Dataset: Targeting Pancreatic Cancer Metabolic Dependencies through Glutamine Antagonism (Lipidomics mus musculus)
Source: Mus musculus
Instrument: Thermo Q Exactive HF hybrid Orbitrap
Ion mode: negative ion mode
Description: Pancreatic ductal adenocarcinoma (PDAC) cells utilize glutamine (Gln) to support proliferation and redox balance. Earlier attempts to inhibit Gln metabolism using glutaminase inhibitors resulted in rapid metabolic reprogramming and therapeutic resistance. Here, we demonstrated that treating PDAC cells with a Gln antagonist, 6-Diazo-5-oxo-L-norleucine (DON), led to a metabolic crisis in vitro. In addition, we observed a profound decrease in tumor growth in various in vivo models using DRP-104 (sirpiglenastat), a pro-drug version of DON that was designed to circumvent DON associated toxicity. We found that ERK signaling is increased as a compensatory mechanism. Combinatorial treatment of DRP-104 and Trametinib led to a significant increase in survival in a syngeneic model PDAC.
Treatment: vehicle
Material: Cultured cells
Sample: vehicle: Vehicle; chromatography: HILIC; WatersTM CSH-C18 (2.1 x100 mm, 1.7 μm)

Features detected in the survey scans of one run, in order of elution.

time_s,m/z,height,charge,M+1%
1156,372.2145,1.5e4,-,-
1156,411.2509,1.4e4,-,-
1156,441.2614,1.4e4,-,-
1156,428.2409,1.4e4,-,-
1156,398.2303,1.4e4,-,-
1156,457.2565,1.4e4,-,-
1156,386.2304,1.4e4,-,-
1156,366.2041,1.4e4,-,-
1156,455.2772,1.3e4,-,-
1156,400.2096,1.3e4,-,-
1156,368.2196,1.3e4,-,-
1156,375.2506,1.3e4,-,-
1156,424.2462,1.3e4,-,-
1156,442.2565,1.3e4,-,-
1156,378.2044,1.2e4,-,-
1156,487.3034,1.2e4,-,-
1156,457.2928,1.2e4,-,-
1156,384.2399,1.2e4,-,-
1156,410.2304,1.2e4,-,-
1156,358.1991,1.2e4,-,-
1156,426.2618,1.2e4,-,-
1156,365.2088,1.2e4,-,-
1156,461.2878,1.2e4,-,-
1156,416.2412,1.2e4,-,-
1156,439.2460,1.2e4,-,-
1156,351.1934,1.2e4,-,-
1156,431.2769,1.2e4,-,-
1156,401.2665,1.2e4,-,-
1156,380.2198,1.2e4,-,-
1156,400.2461,1.2e4,-,-
1156,386.2556,1.1e4,-,-
1156,430.2817,1.1e4,-,-
1156,471.2719,1.1e4,-,-
1156,398.1940,1.1e4,-,-
1156,446.2513,1.1e4,-,-
1156,419.2771,1.1e4,-,-
1156,384.2148,1.1e4,-,-
1156,354.2292,1.1e4,-,-
1156,382.2355,1.1e4,-,-
1156,357.2402,1.1e4,-,-
1156,428.2661,1.1e4,-,-
1156,503.2984,1.1e4,-,-
1156,470.2514,1.1e4,-,-
1156,430.2567,1.1e4,-,-
1156,438.2621,1.1e4,-,-
1156,409.2356,1.1e4,-,-
1156,440.2409,1.1e4,-,-
1156,460.2669,1.1e4,-,-
1156,454.2568,1.1e4,-,-
1156,458.2518,1.0e4,-,-
1156,396.2146,1.0e4,-,-
1156,426.2257,1.0e4,-,-
1156,414.2617,1.0e4,-,-
1156,460.2926,1.0e4,-,-
1156,369.2401,1.0e4,-,-
1156,425.2306,1.0e4,-,-
1156,469.2562,1.0e4,-,-
1156,445.2926,9.8e3,-,-
1156,453.2616,9.2e3,-,-
1156,444.2359,9.2e3,-,-
1156,486.2828,9.1e3,-,-
1156,474.2825,9.1e3,-,-
1156,355.2135,8.9e3,-,-
1156,483.2719,8.8e3,-,-
1156,356.1834,8.7e3,-,-
1156,425.2667,8.7e3,-,-
1156,382.2245,8.6e3,-,-
1156,442.2819,8.5e3,-,-
1156,455.2408,8.4e3,-,-
1156,397.1988,8.3e3,-,-
1156,357.2291,8.1e3,-,-
1156,371.2557,7.7e3,-,-
1156,427.2821,7.3e3,-,-
1156,499.3034,7.2e3,-,-
1156,383.2557,6.4e3,-,-
1157,367.1881,1.3e4,-,-
1157,474.9649,1.2e4,-,-
1157,370.1989,1.0e4,-,-
1157,386.1940,7.9e3,-,-
1157,441.2255,7.8e3,-,-
1160,377.1824,5.9e4,-,-
1160,379.1980,5.7e4,-,-
1160,363.1668,5.5e4,-,-
1160,376.1984,5.5e4,-,-
1160,391.1981,5.4e4,-,-
1160,374.2190,5.4e4,-,-
1160,351.1667,5.4e4,-,-
1160,378.2139,5.2e4,-,-
1160,364.1983,5.1e4,-,-
1160,390.2142,5.1e4,-,-
1160,360.2035,5.0e4,-,-
1160,359.1719,4.9e4,-,-
1160,408.2246,4.6e4,-,-
1160,434.2402,4.5e4,-,-
1160,406.2090,4.3e4,-,-
1160,358.1878,4.3e4,-,-
1160,374.1827,4.2e4,-,-
1160,394.2087,4.2e4,-,-
1160,402.2140,4.0e4,-,-
1160,388.1985,4.0e4,-,-
1160,418.2091,3.9e4,-,-
1160,423.2245,3.9e4,-,-
1160,392.1935,3.9e4,-,-
1160,418.2455,3.8e4,-,-
1160,403.1980,3.8e4,-,-
1160,389.1826,3.8e4,-,-
1160,360.1671,3.8e4,-,-
1160,353.1823,3.6e4,-,-
1160,409.2087,3.6e4,-,-
1160,450.2352,3.6e4,-,-
1160,375.1667,3.6e4,-,-
1160,432.2246,3.5e4,-,-
1160,404.1933,3.5e4,-,-
1160,464.2506,3.5e4,-,-
1160,386.2192,3.4e4,-,-
1160,421.2088,3.4e4,-,-
1160,387.2032,3.4e4,1,33
1160,378.1775,3.4e4,-,-
1160,422.2041,3.3e4,-,-
1160,448.2196,3.2e4,-,-
1160,381.1773,3.2e4,-,-
1160,395.1929,3.2e4,-,-
1160,480.2458,3.1e4,-,-
1160,424.2197,3.1e4,-,-
1160,436.2195,3.1e4,-,-
1160,450.2715,3.1e4,-,-
1160,435.2243,3.0e4,-,-
1160,420.2611,3.0e4,-,-
1160,373.2238,3.0e4,1,24
1160,416.2299,3.0e4,-,-
1160,434.2037,3.0e4,-,-
1160,439.2193,2.9e4,-,-
1160,452.2510,2.9e4,-,-
1160,375.2142,2.9e4,-,-
1160,425.2038,2.9e4,-,-
1160,361.1984,2.9e4,-,-
1160,467.2505,2.9e4,-,-
1160,410.2039,2.7e4,-,-
1160,370.1877,2.7e4,-,-
1160,361.1511,2.7e4,-,-
1160,386.1828,2.6e4,-,-
1160,453.2350,2.6e4,-,-
1160,407.2404,2.6e4,-,-
1160,356.1721,2.6e4,-,-
1160,466.2300,2.6e4,-,-
1160,366.1774,2.6e4,-,-
1160,432.2611,2.5e4,-,-
1160,403.2093,2.5e4,-,-
1160,430.2455,2.5e4,-,-
1160,394.2451,2.5e4,-,-
1160,495.2457,2.5e4,-,-
1160,400.1985,2.5e4,-,-
1160,451.2195,2.5e4,-,-
1160,391.2093,2.5e4,-,-
1160,447.2244,2.5e4,-,-
1160,479.2506,2.5e4,-,-
1160,454.2302,2.5e4,-,-
1160,479.2616,2.4e4,-,-
1160,465.2349,2.4e4,-,-
1160,510.2926,2.4e4,-,-
1160,463.2560,2.4e4,-,-
1160,417.2250,2.4e4,-,-
1160,373.1986,2.4e4,-,-
1160,494.2615,2.4e4,-,-
1160,359.1830,2.4e4,-,-
1160,492.2459,2.4e4,-,-
1160,506.2613,2.3e4,-,-
1160,508.2768,2.3e4,-,-
1160,431.2405,2.3e4,-,-
1160,524.2720,2.3e4,-,-
1160,364.1620,2.3e4,-,-
1160,440.2506,2.3e4,-,-
1160,493.2663,2.3e4,-,-
1160,384.2036,2.3e4,-,-
1160,350.2190,2.2e4,-,-
1160,461.2513,2.2e4,-,-
1160,389.2301,2.2e4,-,-
1160,474.2351,2.2e4,-,-
1160,421.2198,2.2e4,-,-
1160,475.2667,2.1e4,-,-
1160,496.2772,2.1e4,-,-
1160,424.2559,2.1e4,-,-
1160,389.1936,2.1e4,-,-
1160,401.2300,2.1e4,-,-
1160,465.2459,2.1e4,-,-
1160,493.2775,2.1e4,-,-
1160,490.2665,2.1e4,-,-
1160,463.2669,2.0e4,-,-
1160,355.1770,2.0e4,-,-
1160,474.2715,2.0e4,-,-
1160,393.2250,2.0e4,-,-
1160,445.2456,1.9e4,-,-
1160,463.2305,1.9e4,-,-
1160,443.2407,1.9e4,-,-
1160,459.2356,1.9e4,-,-
1160,451.2304,1.9e4,-,-
1160,414.2507,1.8e4,-,-
1160,377.1935,1.8e4,-,-
1160,477.2716,1.8e4,-,-
1160,473.2511,1.8e4,-,-
